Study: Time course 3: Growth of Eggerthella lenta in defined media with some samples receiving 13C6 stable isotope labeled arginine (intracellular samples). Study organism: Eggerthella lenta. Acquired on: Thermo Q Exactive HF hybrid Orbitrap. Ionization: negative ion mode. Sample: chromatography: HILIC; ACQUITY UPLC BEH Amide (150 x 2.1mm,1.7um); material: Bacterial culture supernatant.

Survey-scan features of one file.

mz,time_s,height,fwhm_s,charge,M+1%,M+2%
253.0833,114,1.4e4,7,-,-,-
113.0245,115,1.0e5,6,-,-,-
118.0591,115,7.1e4,11,-,-,-
190.0511,115,2.0e4,4,-,-,-
237.0577,115,1.7e4,9,-,-,-
316.9399,115,1.5e4,12,-,-,-
90.9880,116,5.3e4,5,-,-,-
165.0165,116,5.2e4,10,-,-,-
188.9864,116,2.9e4,8,-,-,-
265.9839,116,1.8e4,10,-,-,-
253.0316,117,5.0e4,12,-,-,-
172.0253,117,4.2e4,13,-,-,-
161.0456,117,2.5e4,7,-,-,-
207.0512,117,1.8e4,14,-,-,-
142.0332,117,1.7e4,11,-,-,-
61.9894,117,1.7e4,8,-,-,-
186.0232,117,1.6e4,9,-,-,-
292.9260,117,1.4e4,10,-,-,-
166.0511,117,4.9e4,7,-,-,-
244.1378,117,3.9e4,15,-,-,-
165.0964,117,3.8e4,10,-,-,-
142.0146,117,3.7e4,12,-,-,-
112.9876,117,3.1e4,4,-,-,-
131.1003,117,1.9e4,13,-,-,-
410.9111,117,1.4e4,12,-,-,-
131.0350,119,2.3e4,15,-,-,-
304.0288,119,1.5e4,11,-,-,-
212.1339,120,2.3e4,11,-,-,-
110.9758,121,9.7e4,7,-,-,-
147.9420,121,3.6e4,36,-,-,-
165.0187,121,2.5e4,8,-,-,-
165.0646,121,2.1e4,3,-,-,-
212.0866,121,1.6e4,7,-,-,-
91.0072,122,2.0e4,10,-,-,-
231.8643,122,1.8e4,4,-,-,-
145.0507,122,1.3e5,4,-,-,-
172.0980,123,1.3e5,7,1,7,-
214.9398,123,1.7e4,11,-,-,-
309.8595,123,1.6e4,49,-,-,-
212.8849,124,1.1e5,51,-,-,-
155.0117,125,8.5e4,5,-,-,-
217.9521,125,3.4e4,5,-,-,-
292.8966,125,3.3e4,23,-,-,-
157.0087,125,3.1e4,6,-,-,-
201.9577,125,2.2e4,7,-,-,-
145.0314,125,1.8e4,8,-,-,-
246.0669,125,1.8e4,4,-,-,-
233.0280,125,1.7e4,5,-,-,-
101.0245,125,2.4e5,5,-,-,-
119.0350,125,1.2e5,5,-,-,-
245.8950,125,1.1e5,17,-,-,-
195.9060,125,7.8e4,17,-,-,-
247.0632,125,6.5e4,5,-,-,-
240.9025,125,6.0e4,20,-,-,-
71.0139,125,4.0e4,5,-,-,-
222.8301,125,3.6e4,23,-,-,-
205.0699,125,2.4e4,12,-,-,-
147.0271,125,2.4e4,5,-,-,-
207.9233,125,2.2e4,7,-,-,-
161.9137,126,1.5e4,19,-,-,-
247.8928,126,1.4e4,19,-,-,-
213.9169,126,1.4e4,19,-,-,-
190.9387,127,1.6e4,16,-,-,-
100.9337,128,2.3e5,2,-,-,-
204.0667,128,2.2e5,11,-,-,-
214.9375,128,1.9e4,59,-,-,-
89.9258,128,1.5e4,51,-,-,-
91.0002,128,1.6e4,10,-,-,-
212.0635,128,1.5e4,8,-,-,-
337.8618,128,1.4e4,17,-,-,-
388.8420,129,1.6e4,13,-,-,-
182.9194,129,1.4e4,32,-,-,-
213.8836,130,3.6e4,42,-,-,-
376.8128,130,1.4e4,23,-,-,-
118.0510,131,1.6e5,13,-,-,-
190.9777,131,3.1e4,41,-,-,-
112.0405,131,2.7e4,7,-,-,-
146.9712,131,2.3e4,31,-,-,-
231.9994,131,2.0e4,5,-,-,-
190.9180,131,1.8e4,11,-,-,-
357.8807,131,1.7e4,5,-,-,-
172.0074,131,1.7e4,8,-,-,-
223.8396,131,1.3e4,21,-,-,-
190.8816,132,3.1e4,7,-,-,-
139.0514,132,1.7e4,5,-,-,-
113.0087,133,2.3e4,7,-,-,-
163.9137,133,1.4e4,24,-,-,-
89.0245,134,1.7e5,38,-,-,-
171.0123,134,7.2e4,8,-,-,-
147.0300,134,5.7e4,5,-,-,-
316.9096,134,2.4e4,25,-,-,-
171.9470,134,1.8e4,4,-,-,-
158.0460,134,3.2e4,4,-,-,-
222.0595,134,2.9e4,10,-,-,-
91.0073,134,2.1e4,14,-,-,-
193.0356,134,1.7e4,6,-,-,-
118.9269,134,1.5e4,14,-,-,-
343.0219,135,3.8e4,7,-,-,-
212.1318,137,2.4e4,108,-,-,-
91.0004,137,1.8e4,6,-,-,-
